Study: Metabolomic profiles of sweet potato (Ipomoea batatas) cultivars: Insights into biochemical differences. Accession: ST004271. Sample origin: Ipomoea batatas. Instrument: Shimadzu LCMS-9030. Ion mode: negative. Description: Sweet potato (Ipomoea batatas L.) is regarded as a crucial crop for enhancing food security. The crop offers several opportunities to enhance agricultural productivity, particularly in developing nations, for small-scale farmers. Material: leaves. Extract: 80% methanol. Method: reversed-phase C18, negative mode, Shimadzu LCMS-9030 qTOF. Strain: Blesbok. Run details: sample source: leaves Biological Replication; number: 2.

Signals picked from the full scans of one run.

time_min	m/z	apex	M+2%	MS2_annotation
0.51	262.9304	4.4e3	49
0.52	542.9009	4.5e3	38
0.52	588.9054	3.5e3	36
0.52	386.9398	5.0e4	-
0.52	472.9254	2.3e4	-
0.52	426.9206	1.8e4	-
0.52	474.9241	1.6e4	28
0.52	473.9265	1.4e4	-
0.52	428.9190	1.2e4	27
0.52	500.9204	1.2e4	71
0.52	427.9214	9.8e3	-
0.52	540.9022	5.8e3	-
0.52	360.9431	4.8e3	23
0.52	514.9041	4.6e3	-
0.52	541.9028	3.8e3	-
0.53	388.9382	2.6e4	19
0.53	387.9410	2.4e4	-
0.53	358.9448	9.4e3	-
0.53	513.9064	3.6e3	-
0.53	512.9053	4.8e3	-
0.53	359.9462	4.1e3	-
0.54	556.8849	7.1e3	-
0.54	558.8852	5.4e3	28
0.54	557.8861	4.5e3	-
0.54	442.9058	6.2e3	-
0.54	443.9071	3.3e3	-
0.54	642.8501	3.3e3	-
0.54	272.9589	1.0e5	33
0.54	244.9640	2.0e4	33
0.54	444.9047	4.2e3	23
0.54	276.9557	3.4e3	-
0.55	554.8631	7.6e3	106
0.55	114.9883	5.4e3	16
0.55	158.9783	2.2e4	21
0.55	440.8822	1.7e4	51
0.55	524.8439	4.8e3	68
0.56	242.9399	9.5e3	21
0.56	410.8632	6.8e3	40
0.56	326.9014	6.7e3	37
0.57	461.1519	1.2e4	-	C16H29O15-
0.58	415.1463	3.8e3	-
0.58	225.0615	5.8e3	-
0.58	471.0764	3.8e3	-
0.59	387.1147	2.9e4	4
0.59	341.1092	1.6e4	-
0.59	461.0477	3.6e3	42
0.59	179.0559	1.1e4	-
0.60	371.1199	8.3e3	-
0.60	217.0300	4.6e3	-
0.60	215.0326	1.3e4	-
0.60	292.0077	1.3e4	-
0.60	451.1229	9.9e3	54
0.60	377.0860	5.9e4	34
0.60	478.1420	1.4e4	-
0.61	421.0758	6.5e3	-
0.61	607.2100	4.8e3	-
0.61	404.1050	9.7e4	4
0.61	533.1731	8.1e4	-
0.61	161.0452	4.0e3	-
0.62	242.0517	3.8e3	-
0.63	191.0560	1.4e5	-
0.64	207.0509	6.8e3	-
0.64	383.1199	2.0e4	6	C14H23O12-
0.64	185.0219	1.4e4	-
0.64	165.0401	4.8e3	-
0.64	192.0595	1.2e4	-
0.65	527.1392	2.1e4	6
0.65	453.1090	4.8e3	-
0.66	383.0836	6.0e3	-
0.66	133.0138	1.5e4	-
0.69	173.0088	7.0e3	-
0.70	458.9592	8.1e3	-
0.71	191.0196	1.4e5	-
0.71	203.0196	4.6e3	-
0.71	193.0246	3.5e3	-
0.72	192.0231	1.1e4	-
0.72	442.9747	3.8e3	26
0.73	111.0083	2.2e4	-
0.73	421.0031	1.8e4	12
0.75	405.0202	3.5e3	-
0.79	439.0786	8.9e3	-
0.79	317.0550	1.1e4	-
0.82	431.1048	7.3e3	-
0.84	461.1516	5.2e3	-
0.84	387.1148	1.6e4	-
0.86	369.0830	6.5e3	-
0.92	359.0987	8.2e3	-
0.96	371.0986	8.1e3	-	C16H19O10-
0.97	159.0295	3.8e3	-
1.22	341.0880	1.0e4	-
1.31	218.1034	3.4e3	-
1.37	391.0441	3.5e3	-
1.46	369.0831	5.5e3	-	C16H17O10-
1.48	707.1841	3.9e4	-	C32H35O18-
1.49	354.0915	7.2e4	-
1.49	451.0575	7.6e3	-
1.49	191.0192	4.6e3	-
1.50	353.0882	3.3e5	-	Chlorogenic Acid, C16H18O9 [M-H]-
1.50	745.1397	3.3e3	-
1.51	709.1903	4.4e3	-
1.51	178.9940	3.3e3	-
1.52	729.1662	1.7e4	-	C32H34NaO18-
1.52	355.0937	1.5e4	-
1.53	730.1696	7.1e3	-
1.54	375.0700	2.3e4	-
1.55	178.9916	3.3e3	-
1.57	376.0735	4.6e3	-
1.65	353.2085	3.4e3	-
1.67	373.0333	4.5e3	40
1.69	447.1151	3.4e3	-
1.71	341.0880	2.4e4	-
1.74	342.0914	4.4e3	-
1.81	137.0240	5.6e3	-
1.93	311.0774	1.1e4	-	C14H15O8-
2.09	359.0776	5.2e3	-
2.17	339.0725	6.1e3	-
2.26	353.0881	3.1e4	5	C16H17O9-
2.32	370.0865	3.8e3	-
2.33	207.0508	5.3e3	-
2.33	369.0831	1.9e4	-	C16H17O10-
2.34	437.0707	3.8e3	-
2.34	285.0439	3.5e3	-
2.86	341.0881	1.7e4	-
2.90	411.9891	3.7e3	-
2.92	179.0347	9.6e4	-
2.92	135.0447	1.5e4	-
2.95	353.2200	3.4e3	-
2.99	707.3476	5.6e3	-
3.03	695.1842	3.8e3	-
3.09	707.3690	6.4e3	-
3.12	435.0703	3.7e3	-
3.12	707.3663	7.3e3	-
3.14	191.0559	4.3e4	-	C7H11O6-
3.15	355.0938	1.7e4	-
3.15	353.2326	4.7e3	-
3.15	192.0595	4.1e3	-
3.15	745.1386	3.5e3	-
3.16	731.1716	5.5e3	-
3.16	761.1010	3.6e3	-
3.16	451.0603	1.0e4	-
3.16	707.1845	3.4e5	-	C32H35O18-
3.16	729.1665	5.0e4	-	C32H34NaO18-
3.18	708.1878	1.3e5	-
3.18	710.1928	8.4e3	-
3.18	760.0963	5.7e3	-
3.19	353.0882	3.8e5	-
3.20	191.0148	7.1e3	-
3.20	730.1697	1.9e4	-
3.20	709.1904	3.6e4	-
3.21	705.1690	3.3e3	-	C32H33O18-
3.22	728.1767	4.4e3	-
3.22	708.3605	6.9e3	-
3.23	727.1740	1.1e4	-
3.23	173.0453	4.4e3	-
3.24	707.3664	7.1e3	-
3.24	671.1665	3.9e3	-
3.28	375.0702	1.0e4	-
3.31	421.0757	1.3e4	-	C17H18NaO11-
3.32	707.3471	4.0e3	-
3.34	611.1631	8.0e3	-
3.40	427.0887	5.3e3	-
3.40	399.0965	4.0e3	-
3.41	443.1930	1.5e4	7
3.41	459.1514	2.0e4	-
3.42	385.1145	4.0e3	-
3.43	341.0881	1.3e4	-
3.46	377.0554	2.0e4	10
3.46	369.0832	1.1e4	-
3.47	543.0460	1.5e4	13
3.49	327.0521	7.2e3	-
3.50	840.2105	4.0e3	-
3.50	901.2457	6.1e3	-
3.50	308.0706	3.6e3	-
3.51	595.1680	9.2e4	9
3.51	633.1306	1.0e4	-
3.51	923.2284	3.6e3	-
3.52	305.0703	2.8e5	8
3.52	839.2060	1.1e4	-
3.52	837.1936	1.9e4	-
3.53	659.1664	1.1e4	13
3.53	838.1968	8.2e3	-
3.54	707.1842	3.6e4	-	C32H35O18-
3.54	681.1483	8.3e3	-
3.54	729.1663	7.0e3	17	C32H34NaO18-
3.54	709.1904	4.2e3	-
3.54	353.0882	2.2e5	4
3.55	191.0559	1.5e4	-
3.55	708.1881	1.4e4	-
3.55	663.1407	2.4e4	-
3.55	375.0703	5.3e3	-
3.56	711.1584	1.6e4	-	C34H31O17-
3.56	646.1792	7.9e3	10
3.56	784.1518	4.1e3	-
3.57	665.1466	3.9e3	-
3.57	382.1148	4.3e3	-	C17H20NO9-
3.57	713.1688	3.4e3	-
3.58	650.1528	7.2e3	-
3.58	313.0721	6.3e3	-	C17H13O6-
3.59	885.2118	3.5e3	-
3.59	406.1658	9.6e3	9
3.60	319.0859	5.1e3	-
3.60	337.0932	4.6e3	-
3.60	447.1513	3.6e3	-
3.60	534.1334	1.1e4	-
3.61	292.0828	4.1e4	3	C14H14NO6-
3.61	274.0722	5.8e3	-
3.61	826.2201	3.5e3	24
3.61	824.2068	5.2e3	-
3.62	769.2064	3.4e3	-
3.62	533.1294	3.9e4	-
3.63	869.2162	1.6e4	19
3.63	531.2559	4.8e3	-
3.64	379.1614	1.3e4	-
3.64	399.1301	3.5e3	-
3.64	434.1047	6.4e3	-
3.64	273.0074	3.5e3	-
3.65	695.1627	1.7e4	15	C34H31O16-
3.65	387.1666	1.1e5	4
3.65	455.1541	4.3e3	-
3.67	239.0596	1.2e4	8
3.67	771.1834	5.5e3	34
3.68	371.0984	4.8e3	-	C16H19O10-
3.68	411.1336	4.1e3	-
3.68	531.1154	1.1e5	-	C25H23O13-
3.68	433.0975	3.8e3	-
3.69	368.1075	3.8e3	-
3.69	553.0976	5.7e3	-	C25H22NaO13-
3.69	304.0941	5.4e3	-
3.70	367.1039	2.0e4	-
3.70	835.2145	1.1e4	59
3.70	657.1876	3.5e3	-
3.70	369.0830	4.8e3	66
3.70	303.0910	3.2e4	-
3.71	365.1822	6.3e3	11
3.71	521.1311	5.0e3	-
3.71	625.1424	4.5e4	9
3.71	385.1149	8.7e3	-
3.72	820.1907	1.5e4	-
3.72	998.2170	3.6e3	-
3.72	337.0932	7.5e3	-
3.72	469.0821	4.1e3	-
3.72	161.0816	3.8e3	-
3.73	431.1928	8.4e3	-
3.73	595.0775	9.3e3	-	C25H23O15S-
3.73	491.1204	3.6e3	-
3.74	514.6147	3.6e3	-
3.74	561.1258	3.3e3	-
3.74	429.1409	1.5e4	7
3.74	449.1099	6.1e3	-
3.74	485.1311	6.1e3	-
3.75	395.1927	1.3e4	4
3.75	661.1612	1.3e4	-
3.75	433.1133	9.3e3	-	C21H21O10-
3.75	677.1741	5.0e3	28
3.75	547.1467	4.3e3	-
3.75	515.6232	1.1e4	-
3.75	821.1943	7.9e3	-
3.75	514.1130	6.3e3	-
3.75	977.2026	3.3e3	-
3.76	867.2013	9.5e3	-
3.76	515.2811	3.6e3	-
3.76	517.2334	3.3e3	-
3.76	427.1828	3.6e3	-
3.76	819.2198	1.4e4	-
3.76	808.2114	4.0e3	21
3.76	498.1202	3.3e3	-
3.77	663.1749	4.7e3	-
3.77	537.1027	6.9e3	12
3.77	693.1478	4.3e4	-	C34H29O16-
3.77	873.1903	3.8e3	23
3.78	515.5693	3.6e3	-
3.78	515.7835	3.5e3	-
3.78	516.6644	3.5e3	-
3.78	515.7115	5.0e3	-
3.79	516.6271	5.8e3	-
3.79	515.4146	4.7e3	-
3.79	515.1207	5.8e5	9	C25H23O12-
3.79	515.4868	4.5e3	-
3.79	515.6509	4.4e3	-
3.79	515.7627	4.3e3	-
3.79	515.9661	3.9e3	-
3.79	516.2351	3.8e3	-
3.80	515.3567	4.1e3	-
3.80	516.0174	3.9e3	-
3.80	516.5873	3.3e3	-
3.80	515.3239	5.2e3	-
3.80	516.2874	4.8e3	-
3.80	821.2350	4.9e4	20
3.81	515.8120	4.4e3	-
3.81	515.9389	3.9e3	-
3.82	305.1067	1.6e4	-
3.82	515.0245	5.5e3	-
3.82	191.0560	5.5e3	-
3.83	627.0498	8.3e3	-
3.83	353.0883	3.6e4	4
3.83	984.2909	3.3e3	-
3.84	805.2042	2.6e4	19
3.84	897.1213	1.2e5	19
3.84	557.0617	4.8e3	-
3.85	380.9928	4.2e4	8	C15H9O10S-
3.85	983.2880	6.0e3	-
3.86	613.0935	1.1e4	-
3.86	301.0357	9.2e3	-
3.86	467.1603	7.9e3	-
3.86	753.0790	4.2e3	17
3.87	433.2084	4.9e3	-
3.87	535.1102	4.2e3	-
3.87	979.2179	9.1e3	-
3.87	845.0901	5.3e3	24
3.87	371.0779	4.6e3	-	C19H15O8-
3.89	515.7326	4.2e3	-
3.89	353.0094	7.2e3	-
3.89	515.3238	4.4e3	-
3.90	463.0891	5.4e4	7
3.90	597.1019	3.4e3	-
3.91	515.0205	3.7e3	-
3.91	505.1000	8.0e3	-
3.92	921.2154	1.4e4	25
3.92	473.1097	3.4e3	-
3.93	537.1026	7.4e3	-
3.93	503.1206	3.9e3	-
3.93	549.0898	3.3e3	-
3.94	881.1261	1.6e4	20
3.94	405.0868	2.5e4	9	C16H21O10S-
3.95	509.0881	3.3e3	-
3.95	364.9978	2.1e4	-	C15H9O9S-
3.95	695.1622	1.6e4	-	C34H31O16-
3.95	529.1362	1.2e4	-
3.95	304.9796	7.8e3	-	C10H9O7S2-
3.95	649.1577	5.9e3	-
3.95	353.0155	3.9e3	-
3.95	542.1314	5.8e3	-
3.95	429.1445	5.4e3	-
3.95	725.2103	5.1e3	27
3.96	968.2035	5.5e3	-
3.96	371.1356	4.5e3	-
3.96	387.1094	6.3e3	-
3.96	195.0554	5.4e3	-
3.96	530.1395	3.7e3	-
3.96	823.2190	3.4e3	-
3.96	467.1130	3.3e3	-
3.96	447.0942	2.2e4	8	Kaempferol-3-O-glucoside, C21H20O11 [M-H]-
3.96	133.0291	5.4e3	-
3.97	549.1991	2.9e4	-	C27H33O12-
3.97	451.0713	2.8e4	12
3.97	967.2001	1.0e4	-
3.97	707.1633	9.6e3	-	C35H31O16-
3.97	441.1443	9.2e3	11	C17H29O11S-
3.97	691.1681	5.8e3	-
3.97	366.0010	3.8e3	-
3.97	671.1203	1.7e4	-
3.97	721.1788	9.2e3	-	C36H33O16-
3.97	475.2194	4.8e3	-
3.98	499.1258	7.3e3	10	C25H23O11-
3.98	263.0960	6.0e3	-
3.98	193.0507	2.4e5	-
3.98	477.1050	3.5e3	-
3.98	306.0997	3.3e3	-
3.98	395.0084	4.2e3	-
3.99	335.0348	9.6e3	-
3.99	161.0242	6.4e3	-
3.99	513.1048	4.2e3	-
4.00	515.2737	6.3e3	-
4.00	505.2648	7.7e3	-
4.00	516.2531	3.8e3	-
4.00	781.2035	3.4e3	29
4.00	265.0752	6.9e3	-
4.01	515.2816	3.9e3	-
4.02	677.1528	6.9e4	11	3,4,5-tricaffeoylquinic acid, C34H30O15 [M-H]-
4.02	516.2584	4.0e3	-
4.02	597.2200	3.8e3	-
4.02	547.2303	5.1e3	-
4.02	483.1494	4.6e3	-
4.03	551.2102	4.1e3	-
4.03	557.0619	5.5e3	-
4.03	709.1775	4.1e3	-
4.05	833.1987	1.2e4	-
4.05	461.2399	7.3e3	-
4.05	317.0703	1.9e4	-
4.05	521.2613	7.1e3	10
4.05	545.1706	6.2e3	-
4.06	681.2783	3.6e3	-
4.06	473.1465	8.9e3	-	C24H25O10-
4.06	430.1551	3.4e3	-
4.07	549.2382	7.0e3	-
4.07	577.1938	4.6e3	-
4.08	511.2196	1.4e4	-	C25H35O11-
4.08	591.2520	3.9e3	-
4.08	503.2508	4.0e4	-
4.08	419.1930	6.8e3	-
4.08	479.2506	5.3e3	-
4.08	737.1744	4.6e3	-
4.08	635.2357	7.2e3	22	C31H39O14-
4.08	429.1761	5.2e3	-
4.08	287.0961	3.3e3	-
4.09	515.2560	4.8e3	-
4.09	783.2194	1.4e4	-
4.09	545.1312	4.5e3	-
4.10	791.3546	4.7e3	-
4.10	267.0910	6.3e4	6
